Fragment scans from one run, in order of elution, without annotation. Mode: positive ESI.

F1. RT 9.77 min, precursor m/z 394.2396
**over 50%** 121.028
**15 to 50%** 122.031 326.176 394.239
**4 to 15%** 89.058 118.991 180.894 187.115 187.147 189.103 231.889 266.836 267.035 290.089 326.146 345.140 346.687 360.927

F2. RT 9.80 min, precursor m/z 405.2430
**over 50%** 189.056 255.103 405.243
**15 to 50%** 131.049 163.148 203.071 243.102 256.104 269.117 281.115
**4 to 15%** 95.085 135.117 159.045 201.055 229.088 257.116 267.101 283.130

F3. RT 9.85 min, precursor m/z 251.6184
**over 50%** 240.112 249.117
**15 to 50%** 139.054 171.041 177.034 231.101 243.161 250.117
**4 to 15%** 128.051 159.038 169.949 179.069 207.075 209.850 219.052 221.862 238.088 242.106

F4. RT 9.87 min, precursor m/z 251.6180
**over 50%** 240.111
**15 to 50%** 168.039 219.146 234.942 249.117
**4 to 15%** 109.101 177.037 183.076 189.215 202.936 208.048 210.137 231.106 232.107 241.105 243.065 249.967 250.113

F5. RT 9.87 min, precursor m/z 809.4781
**over 50%** 405.244
**15 to 50%** 189.053 255.104 269.120 403.193 406.243 427.225
**4 to 15%** 163.146 190.030 244.119 256.107 281.115 283.131 309.149 311.159 335.125 335.159 428.226

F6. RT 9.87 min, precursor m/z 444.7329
**over 50%** 424.210
**15 to 50%** 147.118 177.048 190.049 207.072 213.932 243.111 360.222 363.150 373.929 382.896 388.003 403.194 424.721 433.225 433.727 442.732 443.225

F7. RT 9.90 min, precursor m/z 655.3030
**over 50%** 427.228
**15 to 50%** 273.065 428.227
**4 to 15%** 91.033 124.089 137.064 213.054 214.064 274.025 349.243 394.213 396.254 442.243 509.122 652.259 652.539 653.243 653.284

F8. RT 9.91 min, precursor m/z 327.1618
**over 50%** 239.074 255.061 271.096 274.079 285.119 288.187
**15 to 50%** 85.066 129.040 203.011 213.053 215.047 238.881 241.091 265.176 274.171 291.089 301.941 302.192

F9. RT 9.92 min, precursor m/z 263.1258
**over 50%** 168.045 177.050 231.107
**15 to 50%** 159.039 186.056 240.111 249.114 261.124
**4 to 15%** 171.039 178.057 180.049 181.062 188.060 207.029 210.071 222.097 252.119 263.125

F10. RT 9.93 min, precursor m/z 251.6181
**over 50%** 177.047
**15 to 50%** 159.037 168.045 186.051 231.101 240.113 249.112
**4 to 15%** 107.888 160.033 165.069 169.047 175.040 180.809 186.020 199.038 210.069 240.061 249.298

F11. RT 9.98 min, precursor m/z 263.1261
**over 50%** 168.044 177.050
**15 to 50%** 159.041 186.055 222.100 231.105 240.109 249.116
**4 to 15%** 141.030 150.035 178.053 187.054 189.050 223.101 243.079 250.126 252.117 261.106

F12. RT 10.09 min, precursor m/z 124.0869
**over 50%** 124.086
**up to 4%** 116.972

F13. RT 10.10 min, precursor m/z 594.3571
**over 50%** 396.254
**15 to 50%** 166.050 199.111 397.256
**4 to 15%** 150.056 157.063 161.134 171.081 200.117 328.190 594.359
**up to 4%** 129.068 167.052

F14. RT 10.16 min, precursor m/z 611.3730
**over 50%** 611.372
**4 to 15%** 121.029 157.027 167.156 229.078 261.147 284.231 396.263 410.759 411.262 467.300 523.837 541.295 543.229 582.933 588.857 597.384 597.868

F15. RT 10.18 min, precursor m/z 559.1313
**over 50%** 559.131
**up to 4%** 163.154 177.170 223.062 225.040 286.998 291.246 298.086 299.075 300.064 301.051 356.079 357.064 371.108 372.110 373.103 375.102 448.123

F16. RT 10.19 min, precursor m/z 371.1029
**over 50%** 355.067
**15 to 50%** 268.981 285.011 286.013 300.064 356.074 357.072 371.108
**4 to 15%** 177.123 229.089 232.099 263.237 267.003 299.058 303.013 306.031 326.206 369.296

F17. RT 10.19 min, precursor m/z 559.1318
**over 50%** 559.132
**4 to 15%** 373.102
**up to 4%** 223.068 224.066 225.045 227.047 286.033 299.070 301.061 355.071 357.070 371.102 372.100 374.092

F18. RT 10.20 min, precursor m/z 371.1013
**over 50%** 285.008 355.072
**15 to 50%** 91.055 267.008 267.997 268.976 283.029 356.072 357.070 371.101
**4 to 15%** 167.065 214.072 284.024 301.068 304.026 304.138 326.253 328.184

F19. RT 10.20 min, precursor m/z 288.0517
**over 50%** 288.054
**15 to 50%** 152.029 204.827 223.064 225.045 229.087 281.018
**4 to 15%** 90.975 164.987 203.153 224.020 228.030 230.088 232.864 242.149 252.088 266.072 268.058

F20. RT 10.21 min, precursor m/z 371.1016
**over 50%** 285.009 355.069
**15 to 50%** 91.056 266.997 300.055 357.073 371.103
**4 to 15%** 149.014 230.006 255.121 275.055 283.030 286.018 287.008 303.012 323.055 343.143 366.094

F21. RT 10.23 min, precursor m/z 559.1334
**over 50%** 559.134
**4 to 15%** 358.067
**up to 4%** 95.083 131.047 223.060 224.063 225.065 299.062 300.068 301.053 357.065 359.247 373.109 375.115 378.295 378.788 486.130 515.221

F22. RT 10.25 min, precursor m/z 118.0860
**over 50%** 118.086
**4 to 15%** 116.971 117.959 117.988 118.049

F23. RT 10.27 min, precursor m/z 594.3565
**over 50%** 396.255
**15 to 50%** 121.028 166.051 199.113 397.259 594.356
**4 to 15%** 150.055 157.065 158.074 161.132 171.082 200.114 328.188 398.256
**up to 4%** 182.105 184.085

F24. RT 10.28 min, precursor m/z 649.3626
**over 50%** 254.118
**15 to 50%** 255.122
**4 to 15%** 105.034 166.051 265.084 328.190 338.104 339.112 370.975 378.290 396.252 421.135 425.206 505.908 617.810 649.361
**up to 4%** 136.933 285.071

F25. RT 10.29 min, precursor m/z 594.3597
**over 50%** 396.253
**15 to 50%** 166.051 199.114
**4 to 15%** 121.029 157.063 171.080 184.088 200.115 328.192 339.225 397.257 594.355
**up to 4%** 167.053 170.070

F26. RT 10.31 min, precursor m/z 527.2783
**over 50%** 527.274
**15 to 50%** 425.210
**4 to 15%** 133.100 161.135 203.064 265.089 365.133 366.145 426.210
**up to 4%** 124.085 162.117 162.138 187.039 189.053 244.107 366.111 376.882 525.384

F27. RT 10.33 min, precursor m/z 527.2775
**over 50%** 527.278
**15 to 50%** 425.208
**4 to 15%** 161.133 365.134 426.212
**up to 4%** 115.040 117.000 119.084 189.053 228.097 229.086 231.033 253.089 256.110 265.088 316.194 325.091 366.137

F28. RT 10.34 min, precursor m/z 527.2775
**over 50%** 527.276
**15 to 50%** 425.209
**4 to 15%** 161.130 189.057 365.140 426.205
**up to 4%** 91.051 105.069 119.081 125.060 163.001 171.015 190.061 243.120 265.087 364.735 366.142 525.258

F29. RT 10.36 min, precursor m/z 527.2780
**over 50%** 527.279
**15 to 50%** 425.211
**4 to 15%** 365.143 485.207
**up to 4%** 115.052 119.089 189.063 192.064 246.090 267.103 271.118 366.152 373.289 397.269 426.228 462.518 524.215 525.319

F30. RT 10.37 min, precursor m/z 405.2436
**over 50%** 189.057 243.100 255.102 405.244
**15 to 50%** 159.042 163.145 190.060 199.042 203.069 215.073 269.122 281.114 283.131 387.271
**4 to 15%** 131.050 244.111 245.119 341.305

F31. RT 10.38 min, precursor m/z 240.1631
**over 50%** 149.012 167.023 217.145 226.151
**15 to 50%** 95.085 131.001 208.145 229.146
**4 to 15%** 105.045 109.104 129.064 145.066 165.128 194.035 208.253 218.150 238.161 240.161

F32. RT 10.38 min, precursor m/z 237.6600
**over 50%** 217.148 226.152
**15 to 50%** 131.002 149.014 167.022
**4 to 15%** 97.103 100.980 112.992 118.998 121.069 134.069 139.149 185.035 191.039 191.157 226.104 231.899 233.938

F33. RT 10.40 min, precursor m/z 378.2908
**over 50%** 378.290
**15 to 50%** 341.306 359.248 359.315
**4 to 15%** 112.029 121.027 223.053 245.160 267.268 341.238 342.237 360.242 360.320
**up to 4%** 95.087 97.099 149.013 167.025 285.284

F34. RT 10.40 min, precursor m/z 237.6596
**over 50%** 226.154
**15 to 50%** 131.002 149.011 167.026 217.147
**4 to 15%** 81.061 95.072 96.086 105.042 109.104 159.994 178.098 185.033 222.798 233.842 235.152 236.048

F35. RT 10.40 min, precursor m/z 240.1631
**over 50%** 217.148 226.152
**15 to 50%** 131.002 149.013 167.024 208.144
**4 to 15%** 85.101 95.085 97.099 107.122 123.111 159.048 185.035 208.086 219.242 227.160 235.064 235.158

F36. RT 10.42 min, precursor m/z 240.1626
**over 50%** 149.012 217.149 226.150
**15 to 50%** 131.003 167.024 208.139
**4 to 15%** 81.069 91.055 95.086 131.050 185.039 189.056 201.064 217.102 218.087 218.147 227.154 228.124

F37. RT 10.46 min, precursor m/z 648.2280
**over 50%** 648.225
**15 to 50%** 310.108 338.102
**4 to 15%** 254.119 265.091 269.068 284.059 311.121 339.109 340.055 340.122 341.127
**up to 4%** 267.089 294.256 309.106 310.068 453.985 485.199

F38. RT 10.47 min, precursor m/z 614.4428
**over 50%** 614.440
**4 to 15%** 135.116 166.048 294.232 435.330 537.396
**up to 4%** 131.090 149.098 159.080 161.130 185.135 201.166 229.192 231.134 295.247 417.283 518.805 538.404

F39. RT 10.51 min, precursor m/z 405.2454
**over 50%** 405.243
**15 to 50%** 243.101
**4 to 15%** 189.052 211.075 227.067 228.069 244.105 255.098 281.120 403.230
**up to 4%** 183.081 199.079 219.109 282.838 331.013 333.151 374.235 375.208

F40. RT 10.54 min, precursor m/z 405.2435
**over 50%** 405.244
**15 to 50%** 97.104 159.112 189.055 243.103 269.125 403.232
**4 to 15%** 131.048 133.101 135.120 142.056 147.106 202.144 224.927 227.183 229.078 281.117 345.237

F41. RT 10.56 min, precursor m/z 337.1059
**over 50%** 337.106
**4 to 15%** 79.055 122.030 163.147 215.126 230.858 230.911 248.052 251.055 259.086 265.137 280.183 281.078 296.188 298.313 298.849 317.181 333.082

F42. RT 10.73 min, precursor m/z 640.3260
**over 50%** 166.050 203.071 396.255 640.329
**15 to 50%** 121.030 150.057 328.193 397.262
**4 to 15%** 81.069 163.145 167.054 175.037 206.156 234.114 235.118 329.189 397.228 398.258

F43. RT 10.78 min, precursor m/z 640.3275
**over 50%** 166.050 640.328
**15 to 50%** 203.071 396.255
**4 to 15%** 121.026 150.056 163.149 167.055 175.040 234.113 243.099 328.188 397.254 638.279
**up to 4%** 187.036 229.083 253.089 637.338

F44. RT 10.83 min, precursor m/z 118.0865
**over 50%** 118.086
**4 to 15%** 76.930

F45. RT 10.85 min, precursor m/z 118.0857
**over 50%** 118.087
**4 to 15%** 116.523

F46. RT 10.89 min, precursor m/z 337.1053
**over 50%** 337.104
**4 to 15%** 163.147 169.088 203.884 210.833 211.025 215.175 225.163 246.982 272.875 312.747 324.882 333.850
**up to 4%** 333.413

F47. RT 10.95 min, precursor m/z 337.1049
**over 50%** 337.107
**4 to 15%** 99.985 135.049 177.059 195.059 201.197 202.872 265.830 299.005 306.877 306.927 308.869 312.846 316.151 317.177

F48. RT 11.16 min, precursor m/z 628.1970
**over 50%** 223.065 299.063 355.072 371.099
**15 to 50%** 225.044 285.009 297.084 300.064 356.076 372.101 373.108 397.388 446.113
**4 to 15%** 226.048 281.048 286.009 357.065 359.033

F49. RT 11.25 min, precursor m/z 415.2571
**over 50%** 394.743 395.254 403.750 404.754
**15 to 50%** 97.029 219.039 262.065 353.141 395.735 396.244 405.267
**4 to 15%** 127.040 162.006 218.038 254.039 355.181 366.711 394.935

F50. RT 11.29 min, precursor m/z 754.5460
**over 50%** 754.544
**15 to 50%** 184.075
**up to 4%** 141.892 147.119 148.996 162.135 165.129 175.110 203.214 227.061 345.240 486.119 501.334 561.680 676.900 750.512 751.521 752.523

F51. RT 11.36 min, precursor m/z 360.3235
**over 50%** 360.320
**4 to 15%** 109.101 161.101 216.927 228.036 246.990 271.155 277.202 297.945 358.330
**up to 4%** 122.104 278.178 294.695 301.150 303.107

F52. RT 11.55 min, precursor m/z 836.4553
**over 50%** 396.252
**15 to 50%** 166.051 173.097 189.055 269.117 397.260 441.207 836.448
**4 to 15%** 121.027 150.051 199.112 267.107 328.188 347.130 442.205 573.489 575.512 834.456

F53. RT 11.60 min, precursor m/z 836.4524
**over 50%** 269.117 396.254
**15 to 50%** 166.050 173.097 189.055 397.255 441.205 836.449
**4 to 15%** 121.027 155.085 161.130 234.112 270.120 328.193 347.131 574.501 575.504 576.498

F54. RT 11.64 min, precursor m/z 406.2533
**over 50%** 385.742 394.744 395.242 395.749
**15 to 50%** 85.026 145.051 386.243 386.733 387.244
**4 to 15%** 159.011 170.014 221.062 223.104 224.117 377.732 384.233 394.204 396.238

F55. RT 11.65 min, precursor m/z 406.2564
**over 50%** 385.740 394.744 395.246
**15 to 50%** 85.027 145.049 384.240 385.247 386.246 386.742 395.743
**4 to 15%** 91.037 142.019 206.033 262.258 385.706 385.960 388.743 396.241

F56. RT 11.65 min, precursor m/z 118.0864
**over 50%** 118.087
**4 to 15%** 76.935

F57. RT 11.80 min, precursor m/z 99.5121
**over 50%** 99.512
**15 to 50%** 88.003 97.005

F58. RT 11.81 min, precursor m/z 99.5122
**over 50%** 88.005 97.009
**15 to 50%** 89.986

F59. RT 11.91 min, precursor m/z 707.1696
**over 50%** 707.170
**4 to 15%** 223.064 226.045 299.071 300.065 371.101 372.100 373.102 374.095 447.120
**up to 4%** 167.054 225.064 227.041 265.012 285.007 286.008 298.095 358.071

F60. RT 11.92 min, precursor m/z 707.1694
**over 50%** 707.170
**4 to 15%** 373.098
**up to 4%** 225.058 225.089 285.013 287.004 299.067 300.062 355.074 356.078 357.067 359.036 375.107 431.082 445.120 446.120 447.129 704.203

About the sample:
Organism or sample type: Citrus sinensis
Instrument: maXis 4G
Preparation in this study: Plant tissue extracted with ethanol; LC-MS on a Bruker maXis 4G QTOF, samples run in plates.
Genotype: rootstock: Sour Orange
Health: Survivor
Material: Roots
Strain: Parson Brown
Hlb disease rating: 2.5
Data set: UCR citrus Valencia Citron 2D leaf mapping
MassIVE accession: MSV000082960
